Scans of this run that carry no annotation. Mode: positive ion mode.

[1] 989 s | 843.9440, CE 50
1. (502.2781,615)
2. (701.4006,699)
3. (767.4355,1000)

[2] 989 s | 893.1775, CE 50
1. (553.3038,713)
2. (601.8206,587)
3. (655.3674,730)
4. (669.0585,645)
5. (767.4401,721)
6. (768.4321,685)
7. (820.4979,823)
8. (881.4166,1000)
9. (889.3717,811)

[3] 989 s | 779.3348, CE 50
1. (454.9819,1000)

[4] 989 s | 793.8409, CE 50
1. (441.1184,659)
2. (478.7685,728)
3. (481.2040,717)
4. (502.0770,784)
5. (523.8414,741)
6. (560.7583,802)
7. (672.3235,718)
8. (736.4717,795)
9. (757.5654,1000)
10. (765.4507,873)

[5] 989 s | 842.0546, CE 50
1. (400.1612,455)
2. (467.1865,404)
3. (476.2597,511)
4. (554.2966,414)
5. (654.3571,737)
6. (655.3655,375)
7. (749.4470,473)
8. (767.4440,1000)
9. (768.4333,399)
10. (820.4854,419)

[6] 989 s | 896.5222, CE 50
1. (443.0598,555)
2. (513.9540,552)
3. (519.2916,622)
4. (654.3577,1000)
5. (813.4375,624)

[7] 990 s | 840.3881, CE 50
1. (654.3649,1000)
2. (767.4397,560)
3. (768.4386,509)

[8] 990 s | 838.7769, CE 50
1. (108.0071,228)
2. (110.0714,1000)
3. (120.0807,420)
4. (129.1033,379)

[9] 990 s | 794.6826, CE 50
1. (84.0811,771)
2. (100.0518,749)
3. (110.0710,1000)
4. (186.0960,762)
5. (274.9082,745)
6. (365.1241,740)
7. (475.7614,850)

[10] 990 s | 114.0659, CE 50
1. (44.0494,1000)
2. (114.0664,889)

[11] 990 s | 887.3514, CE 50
1. (110.0710,1000)
2. (120.0805,386)
3. (267.8312,232)
4. (631.8712,243)

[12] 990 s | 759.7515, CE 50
1. (912.7135,945)
2. (1054.6190,1000)

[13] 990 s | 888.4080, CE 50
1. (110.0715,1000)
2. (120.0813,202)
3. (129.1026,398)
4. (320.2370,213)

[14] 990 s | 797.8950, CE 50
1. (502.7247,377)
2. (654.3619,1000)
3. (655.3655,487)
4. (693.3812,384)
5. (767.4377,498)
6. (794.9474,500)

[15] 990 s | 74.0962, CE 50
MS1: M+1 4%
1. (46.0650,103)
2. (74.0963,1000)

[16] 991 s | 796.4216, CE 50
1. (467.1881,612)
2. (654.3566,1000)
3. (656.3826,600)
4. (744.3716,554)
5. (767.4465,828)

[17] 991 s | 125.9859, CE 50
1. (59.2560,586)
2. (91.9800,605)
3. (108.0443,1000)

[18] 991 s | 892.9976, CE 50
1. (524.2435,1000)

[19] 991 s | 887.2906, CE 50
1. (94.2474,219)
2. (94.9111,216)
3. (110.0712,1000)

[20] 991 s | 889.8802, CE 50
1. (424.2368,390)
2. (553.3104,644)
3. (654.3583,810)
4. (655.3545,440)
5. (706.1680,417)
6. (733.3845,380)
7. (767.4500,1000)
8. (830.8024,496)
9. (859.4563,471)

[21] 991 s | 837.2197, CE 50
1. (87.8929,384)
2. (110.0714,1000)
3. (127.1027,298)
4. (129.1025,350)
5. (146.0707,318)
6. (655.3496,288)
7. (715.3860,293)

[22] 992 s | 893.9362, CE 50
1. (637.3228,634)
2. (741.4012,714)
3. (866.5086,1000)

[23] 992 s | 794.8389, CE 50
1. (83.9012,831)
2. (84.0807,967)
3. (280.7841,801)
4. (459.2518,913)
5. (547.0779,1000)

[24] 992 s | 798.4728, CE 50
1. (553.3101,1000)
2. (749.4453,831)

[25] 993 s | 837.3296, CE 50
1. (100.8967,235)
2. (110.0713,1000)
3. (129.1026,288)
4. (129.9408,251)
5. (382.2888,241)

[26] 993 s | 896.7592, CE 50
1. (539.7183,651)
2. (767.4469,1000)
3. (784.6402,745)

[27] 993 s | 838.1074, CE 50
1. (110.0712,1000)
2. (210.8818,369)
3. (299.1699,372)
4. (351.8967,397)
5. (602.0996,396)

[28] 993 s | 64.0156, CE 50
1. (41.8975,962)
2. (58.6120,1000)

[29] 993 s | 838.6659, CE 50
1. (99.0952,297)
2. (110.0713,1000)
3. (120.0813,427)
4. (129.1021,551)
5. (166.9572,294)
6. (216.9649,312)
7. (288.0187,334)
8. (378.3011,319)
9. (594.2555,323)
10. (610.6482,343)

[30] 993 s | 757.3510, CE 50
1. (449.2507,429)
2. (453.2086,343)
3. (467.1908,635)
4. (476.2720,345)
5. (524.2459,399)
6. (538.2277,517)
7. (553.3105,671)
8. (654.3587,1000)

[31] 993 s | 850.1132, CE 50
1. (654.3489,750)
2. (656.3802,741)
3. (767.4323,1000)
4. (847.4949,817)
5. (847.7945,813)

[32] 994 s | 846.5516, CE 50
1. (654.3611,805)
2. (767.4464,1000)
3. (802.4623,692)
4. (819.6697,822)

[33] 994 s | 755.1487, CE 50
1. (86.0399,792)
2. (94.0752,1000)
3. (287.2415,931)
4. (505.1743,865)

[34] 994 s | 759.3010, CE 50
1. (557.8840,933)
2. (654.3450,1000)

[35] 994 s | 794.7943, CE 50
1. (93.9626,835)
2. (110.0718,1000)
3. (119.1388,863)
4. (126.9847,904)
5. (190.1248,865)
6. (461.8534,831)

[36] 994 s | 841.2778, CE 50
1. (467.1891,366)
2. (538.2280,304)
3. (553.3090,456)
4. (637.3356,408)
5. (654.3571,1000)
6. (655.3551,348)
7. (767.4422,940)
8. (768.4463,389)
9. (772.4220,386)
10. (813.4203,363)

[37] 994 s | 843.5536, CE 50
1. (420.1830,592)
2. (520.2875,491)
3. (553.3176,695)
4. (654.3655,1000)
5. (662.3511,513)
6. (753.7943,532)
7. (768.4565,577)
8. (831.1428,602)
9. (839.9610,568)
10. (841.4498,658)

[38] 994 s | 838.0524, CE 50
1. (110.0707,925)
2. (120.0804,1000)
3. (213.2930,971)
4. (739.3224,921)

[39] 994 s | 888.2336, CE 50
1. (110.0715,1000)
2. (120.0811,335)
3. (129.1024,399)
4. (202.7605,255)
5. (242.2937,258)
6. (598.8919,252)
7. (663.6510,279)
8. (850.3517,289)

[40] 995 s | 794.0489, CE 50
1. (92.8818,871)
2. (110.0716,1000)
3. (243.2748,721)
4. (247.7752,787)
5. (267.7059,826)
6. (280.2914,711)
7. (355.2724,795)
8. (414.8814,784)

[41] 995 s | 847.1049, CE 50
1. (601.7418,898)
2. (654.3542,1000)

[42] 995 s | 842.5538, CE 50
1. (654.3579,560)
2. (701.3616,393)
3. (767.4457,1000)
4. (834.1073,727)

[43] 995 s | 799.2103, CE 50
1. (607.3516,449)
2. (654.3568,992)
3. (749.4504,512)
4. (767.4371,1000)

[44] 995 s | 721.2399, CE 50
1. (639.3890,1000)

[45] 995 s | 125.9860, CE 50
1. (44.5868,676)
2. (70.4123,748)
3. (84.9600,1000)
4. (113.2728,669)
5. (118.3594,664)

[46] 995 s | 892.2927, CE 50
1. (441.1924,463)
2. (654.3589,696)
3. (706.9107,392)
4. (709.3858,343)
5. (767.4429,926)
6. (811.4614,382)
7. (830.4326,383)
8. (859.8223,423)
9. (888.0123,419)
10. (892.3002,1000)

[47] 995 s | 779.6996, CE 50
1. (814.4662,785)
2. (892.5318,824)
3. (1307.4042,854)
4. (1920.4502,1000)
5. (5397.3608,980)

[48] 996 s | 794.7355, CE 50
1. (84.0807,911)
2. (89.1860,722)
3. (97.9088,762)
4. (110.0716,1000)
5. (228.4360,870)

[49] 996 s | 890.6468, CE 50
1. (524.2504,325)
2. (553.3102,508)
3. (654.3570,1000)
4. (655.3628,311)
5. (749.4421,389)
6. (767.4409,918)
7. (768.4456,360)
8. (772.9263,280)
9. (820.4833,375)
10. (866.5024,458)

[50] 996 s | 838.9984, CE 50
1. (102.3317,268)
2. (110.0714,1000)
3. (115.6294,279)
4. (120.0808,549)
5. (122.3788,261)
6. (129.1022,437)

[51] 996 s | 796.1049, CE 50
1. (522.3741,1000)

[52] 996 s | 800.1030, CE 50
1. (455.7769,730)
2. (482.5104,953)
3. (565.8356,1000)

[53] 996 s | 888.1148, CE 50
1. (110.0712,1000)
2. (120.0811,496)
3. (129.1025,441)
4. (421.3027,455)
5. (695.7740,374)

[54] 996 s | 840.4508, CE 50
1. (467.1859,341)
2. (497.2183,352)
3. (602.5415,325)
4. (627.2535,326)
5. (654.3569,1000)
6. (749.4437,428)
7. (767.4391,688)
8. (773.3896,358)
9. (820.4815,555)
10. (838.7259,460)

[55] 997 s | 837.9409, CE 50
1. (110.0717,1000)
2. (129.1028,462)
3. (208.1446,340)
4. (271.1209,375)
5. (372.3931,377)
6. (457.9901,375)
7. (702.8408,364)

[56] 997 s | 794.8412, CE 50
1. (95.4985,845)
2. (210.1253,820)
3. (228.4189,1000)

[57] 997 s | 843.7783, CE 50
1. (556.2856,484)
2. (654.3605,1000)
3. (767.4380,513)

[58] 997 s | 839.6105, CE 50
1. (110.0711,1000)
2. (120.0812,346)
3. (129.1023,427)
4. (409.4811,172)

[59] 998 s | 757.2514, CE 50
1. (431.6566,280)
2. (467.1855,313)
3. (520.2853,267)
4. (542.4532,285)
5. (553.3069,610)
6. (654.3576,1000)
7. (715.3960,408)

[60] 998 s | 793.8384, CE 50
1. (94.8774,797)
2. (288.0171,963)
3. (360.9907,697)
4. (417.9668,1000)

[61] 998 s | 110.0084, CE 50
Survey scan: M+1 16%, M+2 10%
1. (54.7138,777)
2. (73.9990,969)
3. (79.6783,1000)

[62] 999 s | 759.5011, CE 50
1. (654.3640,1000)

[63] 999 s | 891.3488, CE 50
1. (467.1894,396)
2. (524.2421,281)
3. (553.3098,413)
4. (654.3602,737)
5. (655.3629,458)
6. (767.4379,1000)
7. (768.4468,552)
8. (772.9255,363)
9. (820.4864,340)
10. (866.5048,367)

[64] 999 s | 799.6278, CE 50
1. (428.1564,883)
2. (553.3048,859)
3. (714.3619,1000)

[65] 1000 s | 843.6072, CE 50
1. (412.2213,534)
2. (654.3580,1000)
3. (655.3635,672)
4. (677.5645,486)
5. (769.4430,606)

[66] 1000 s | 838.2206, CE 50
1. (833.0803,1000)

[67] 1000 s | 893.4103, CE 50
1. (654.3681,869)
2. (736.3958,646)
3. (767.4429,1000)
4. (768.4350,493)

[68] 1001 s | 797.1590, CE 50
1. (400.1617,337)
2. (467.1878,475)
3. (524.2515,408)
4. (538.2248,395)
5. (553.3113,538)
6. (654.3612,1000)
7. (656.3658,359)
8. (767.4443,857)
9. (768.4439,542)
10. (772.4256,469)

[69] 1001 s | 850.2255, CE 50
1. (466.2737,579)
2. (496.0973,507)
3. (848.5660,1000)

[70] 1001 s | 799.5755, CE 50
1. (426.8485,1000)
2. (553.3104,686)
3. (616.5635,655)
4. (654.3698,695)

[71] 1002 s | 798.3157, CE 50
1. (496.2933,393)
2. (524.2520,455)
3. (592.3214,505)
4. (654.3582,1000)
5. (655.3557,421)
6. (676.3972,469)
7. (767.4437,621)
8. (794.0608,651)

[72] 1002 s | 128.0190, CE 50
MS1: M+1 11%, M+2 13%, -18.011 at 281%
1. (44.6033,300)
2. (63.0509,278)
3. (82.0653,1000)

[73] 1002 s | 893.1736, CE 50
1. (550.3212,486)
2. (554.2808,416)
3. (636.8418,576)
4. (654.3596,1000)
5. (767.4373,788)
6. (891.0502,789)

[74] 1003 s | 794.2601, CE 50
1. (86.0966,692)
2. (110.0712,1000)
3. (160.1551,472)
4. (191.0144,522)
5. (248.0993,487)
6. (522.4187,483)

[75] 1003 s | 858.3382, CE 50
1. (418.0931,786)
2. (509.1603,680)
3. (517.2685,769)
4. (824.4271,796)
5. (855.0591,1000)

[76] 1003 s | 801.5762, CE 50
1. (801.5841,1000)
2. (907.4808,677)
3. (1083.5801,702)
4. (4394.5239,919)

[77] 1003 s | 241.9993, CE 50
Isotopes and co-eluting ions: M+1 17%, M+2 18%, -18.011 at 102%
1. (50.4646,458)
2. (51.4216,483)
3. (54.5770,437)
4. (94.7735,518)
5. (119.8680,467)
6. (218.9837,1000)
7. (228.4221,896)

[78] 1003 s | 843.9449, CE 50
1. (467.1902,920)
2. (542.3029,826)
3. (593.3281,694)
4. (654.3671,945)
5. (655.3555,1000)
6. (767.4384,959)
7. (783.7783,683)

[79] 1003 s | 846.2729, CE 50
1. (405.4514,840)
2. (555.1558,844)
3. (767.4471,1000)

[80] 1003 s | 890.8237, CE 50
1. (553.3083,426)
2. (654.3571,1000)
3. (655.3595,322)
4. (656.3580,307)
5. (767.4379,965)
6. (768.4448,506)
7. (772.4279,357)
8. (772.9298,354)
9. (820.4869,378)
10. (866.5117,366)

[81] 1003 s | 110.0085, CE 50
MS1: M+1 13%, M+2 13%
1. (48.0408,593)
2. (68.9823,999)
3. (75.0258,520)
4. (86.9928,1000)
5. (105.0034,652)

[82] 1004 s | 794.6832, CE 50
1. (86.0961,689)
2. (110.0715,1000)
3. (113.3117,355)
4. (168.9770,433)
5. (185.6990,421)
6. (228.4184,538)
7. (246.6884,458)
8. (268.4125,451)
9. (331.6345,368)

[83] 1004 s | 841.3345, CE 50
1. (466.2781,275)
2. (467.1902,419)
3. (553.3118,436)
4. (654.3564,972)
5. (655.3563,309)
6. (749.4340,262)
7. (767.4390,1000)
8. (768.4482,448)
9. (772.4268,401)
10. (820.4879,359)

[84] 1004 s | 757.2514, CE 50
1. (416.3598,424)
2. (524.2480,624)
3. (553.3127,960)
4. (654.3477,1000)

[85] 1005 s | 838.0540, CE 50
1. (110.0716,1000)
2. (120.0807,237)
3. (129.1030,247)
4. (309.7636,201)

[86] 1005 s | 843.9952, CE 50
1. (477.2577,400)
2. (553.3111,763)
3. (564.2625,383)
4. (566.3065,441)
5. (654.3582,1000)
6. (655.3636,502)
7. (767.4420,869)

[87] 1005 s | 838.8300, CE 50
1. (93.2546,172)
2. (102.4422,171)
3. (110.0712,1000)
4. (120.0808,307)
5. (129.1026,384)

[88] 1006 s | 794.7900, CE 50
1. (86.0962,551)
2. (94.0663,508)
3. (94.0768,529)
4. (110.0713,1000)
5. (505.9335,432)
6. (536.9604,601)
7. (577.2035,523)
8. (722.9722,462)

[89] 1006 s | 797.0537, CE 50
1. (467.1903,365)
2. (553.3101,368)
3. (636.8445,276)
4. (637.3265,295)
5. (654.3561,1000)
6. (655.3588,479)
7. (656.3628,270)
8. (749.4403,288)
9. (767.4420,939)
10. (772.4228,401)

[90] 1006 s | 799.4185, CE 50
1. (479.7788,638)
2. (492.2244,587)
3. (553.3135,814)
4. (654.3657,873)
5. (685.3453,606)
6. (693.3846,684)
7. (749.4487,735)
8. (767.4326,855)
9. (772.9101,610)
10. (799.4294,1000)

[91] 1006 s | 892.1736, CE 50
1. (524.2518,353)
2. (553.3115,350)
3. (637.3338,366)
4. (654.3597,799)
5. (655.3664,429)
6. (724.3817,384)
7. (767.4473,1000)
8. (820.4774,399)
9. (866.5104,493)
10. (867.5057,401)

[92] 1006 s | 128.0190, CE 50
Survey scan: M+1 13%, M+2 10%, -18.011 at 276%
1. (50.7866,309)
2. (52.7710,232)
3. (58.2412,226)
4. (82.0651,1000)
5. (112.5613,254)
6. (115.5612,268)

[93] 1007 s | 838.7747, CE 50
1. (110.0712,1000)
2. (120.0810,806)
3. (129.1023,608)
4. (130.0655,290)
5. (136.0757,383)
6. (386.4341,306)
7. (603.8462,299)

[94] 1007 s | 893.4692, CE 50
1. (637.3177,359)
2. (654.3571,1000)
3. (686.7174,331)
4. (726.3815,346)
5. (758.4418,308)
6. (767.4523,722)
7. (773.4289,341)
8. (830.4128,419)
9. (866.5198,516)
10. (884.4722,342)

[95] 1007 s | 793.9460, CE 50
1. (84.0807,539)
2. (88.9472,403)
3. (110.0713,1000)
4. (179.8210,431)
5. (364.3449,389)
6. (396.3942,351)
7. (521.1880,382)
8. (708.4763,356)
9. (771.5150,383)

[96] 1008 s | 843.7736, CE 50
1. (553.3028,461)
2. (654.3625,1000)
3. (767.4418,865)
4. (772.4250,710)
5. (820.4736,438)
6. (839.4365,517)
7. (840.8404,691)

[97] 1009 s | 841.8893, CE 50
1. (400.1634,286)
2. (467.1847,284)
3. (553.3104,672)
4. (612.3833,283)
5. (654.3597,925)
6. (655.3544,351)
7. (656.3724,317)
8. (749.4493,332)
9. (767.4404,1000)
10. (768.4495,508)

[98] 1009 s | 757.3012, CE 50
1. (467.1906,452)
2. (553.3142,419)
3. (637.3359,471)
4. (654.3609,1000)
5. (655.3569,478)
6. (726.3730,371)

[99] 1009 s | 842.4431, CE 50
1. (553.3125,439)
2. (637.3300,300)
3. (654.3594,1000)
4. (664.3463,314)
5. (749.4391,311)
6. (767.4462,896)
7. (768.4466,334)
8. (772.4192,427)
9. (772.9269,363)
10. (842.4525,333)

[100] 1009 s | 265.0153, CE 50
1. (98.9778,165)
2. (116.9888,147)
3. (144.9834,137)
4. (154.9677,154)
5. (172.9787,216)
6. (190.9886,444)
7. (200.9731,582)
8. (218.9833,1000)
9. (223.9893,197)
10. (242.0002,263)

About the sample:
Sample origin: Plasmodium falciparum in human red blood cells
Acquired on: Thermo Orbitrap Exploris 240
Health: infected
Treatment: vehicle (DMSO)
Time: 8 h
Material: red blood cells
Strain: PfD7-GFP
Sample: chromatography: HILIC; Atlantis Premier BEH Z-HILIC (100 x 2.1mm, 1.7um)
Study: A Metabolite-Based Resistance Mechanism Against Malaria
